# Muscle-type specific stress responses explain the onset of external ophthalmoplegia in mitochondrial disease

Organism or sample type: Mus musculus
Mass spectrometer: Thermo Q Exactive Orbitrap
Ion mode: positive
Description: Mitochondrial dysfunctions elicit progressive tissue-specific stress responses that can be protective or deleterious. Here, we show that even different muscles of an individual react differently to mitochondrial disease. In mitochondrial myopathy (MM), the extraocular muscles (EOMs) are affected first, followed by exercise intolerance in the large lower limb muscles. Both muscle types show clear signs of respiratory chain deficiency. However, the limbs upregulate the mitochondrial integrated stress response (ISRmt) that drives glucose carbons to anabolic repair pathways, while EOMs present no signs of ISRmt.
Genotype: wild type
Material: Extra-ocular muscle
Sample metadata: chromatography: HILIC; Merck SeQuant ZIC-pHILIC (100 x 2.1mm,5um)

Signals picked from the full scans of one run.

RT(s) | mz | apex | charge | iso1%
544 | 116.119 | 2.2e5 | - | -
544 | 176.128 | 2.1e5 | - | -
544 | 116.116 | 1.8e5 | - | -
544 | 164.067 | 1.4e5 | - | -
544 | 381.180 | 1.4e5 | - | -
546 | 133.061 | 1.4e6 | 1 | 5
546 | 117.104 | 7.3e5 | - | -
546 | 116.140 | 2.9e5 | - | -
546 | 106.086 | 2.5e5 | - | -
546 | 171.090 | 2.2e5 | - | -
547 | 132.077 | 5.9e5 | - | -
547 | 139.018 | 4.3e5 | - | -
547 | 138.055 | 4.1e5 | - | -
547 | 118.114 | 2.9e5 | - | -
547 | 214.082 | 2.0e5 | - | -
547 | 116.036 | 1.9e5 | - | -
547 | 116.121 | 1.4e5 | - | -
547 | 126.103 | 1.1e5 | - | -
547 | 290.160 | 1.1e5 | - | -
548 | 204.123 | 1.7e6 | - | -
548 | 61.040 | 1.0e6 | - | -
548 | 192.159 | 3.2e5 | - | -
548 | 268.104 | 2.6e5 | - | -
548 | 152.071 | 1.8e5 | - | -
548 | 212.105 | 1.6e5 | - | -
548 | 384.151 | 1.3e5 | - | -
548 | 115.975 | 9.1e4 | - | -
549 | 69.045 | 7.6e5 | - | -
549 | 97.991 | 2.3e5 | - | -
549 | 274.201 | 1.7e5 | - | -
549 | 115.070 | 1.2e5 | - | -
550 | 131.081 | 9.6e5 | - | -
550 | 116.065 | 7.5e5 | - | -
550 | 588.110 | 3.2e5 | 1 | 22
550 | 243.109 | 2.9e5 | - | -
550 | 192.175 | 1.8e5 | - | -
550 | 116.143 | 1.4e5 | - | -
550 | 116.090 | 1.1e5 | - | -
551 | 157.097 | 7.1e5 | - | -
551 | 104.107 | 2.7e5 | - | -
551 | 254.080 | 1.7e5 | - | -
551 | 156.102 | 1.3e5 | - | -
551 | 202.107 | 1.1e5 | - | -
553 | 231.134 | 1.4e6 | 1 | 11
553 | 354.202 | 1.9e5 | - | -
553 | 199.092 | 1.1e5 | - | -
553 | 323.039 | 9.5e4 | - | -
554 | 117.068 | 1.1e6 | - | -
554 | 56.050 | 2.9e5 | - | -
554 | 121.087 | 1.0e5 | - | -
555 | 116.076 | 9.2e5 | - | -
555 | 97.040 | 3.1e5 | - | -
556 | 189.123 | 2.0e6 | - | -
556 | 116.037 | 5.7e5 | - | -
556 | 116.063 | 5.0e5 | - | -
556 | 400.146 | 2.8e5 | - | -
556 | 222.149 | 2.5e5 | - | -
556 | 209.154 | 1.8e5 | - | -
556 | 71.062 | 1.0e5 | - | -
557 | 327.158 | 2.2e6 | 1 | 14
557 | 102.091 | 1.4e6 | - | -
557 | 198.089 | 1.3e6 | - | -
557 | 146.081 | 1.2e6 | - | -
557 | 231.170 | 5.7e5 | - | -
557 | 285.083 | 2.8e5 | - | -
557 | 309.148 | 2.4e5 | - | -
557 | 284.135 | 1.9e5 | - | -
557 | 298.106 | 1.6e5 | - | -
558 | 136.076 | 9.8e5 | - | -
558 | 116.077 | 4.9e5 | - | -
558 | 208.064 | 4.8e5 | - | -
558 | 399.162 | 3.5e5 | - | -
558 | 114.091 | 2.1e5 | - | -
558 | 116.060 | 2.1e5 | - | -
558 | 270.148 | 1.4e5 | - | -
558 | 217.155 | 1.4e5 | - | -
558 | 149.023 | 1.2e5 | - | -
558 | 145.097 | 1.2e5 | - | -
558 | 100.112 | 1.0e5 | - | -
560 | 143.081 | 9.5e5 | - | -
560 | 322.055 | 7.4e5 | 1 | 9
560 | 153.041 | 3.7e5 | - | -
560 | 116.085 | 3.0e5 | - | -
560 | 97.040 | 2.6e5 | - | -
560 | 106.086 | 2.5e5 | - | -
560 | 229.165 | 2.4e5 | - | -
560 | 60.058 | 2.0e5 | - | -
560 | 247.165 | 2.0e5 | - | -
560 | 190.127 | 1.9e5 | - | -
560 | 202.082 | 1.1e5 | - | -
560 | 176.092 | 1.1e5 | - | -
561 | 117.110 | 2.0e6 | - | -
561 | 137.046 | 1.5e6 | - | -
561 | 204.123 | 8.6e5 | - | -
561 | 134.081 | 4.6e5 | - | -
561 | 247.129 | 4.0e5 | - | -
561 | 306.081 | 2.8e5 | - | -
561 | 268.104 | 2.2e5 | - | -
561 | 269.088 | 1.9e5 | - | -
561 | 230.114 | 1.6e5 | - | -
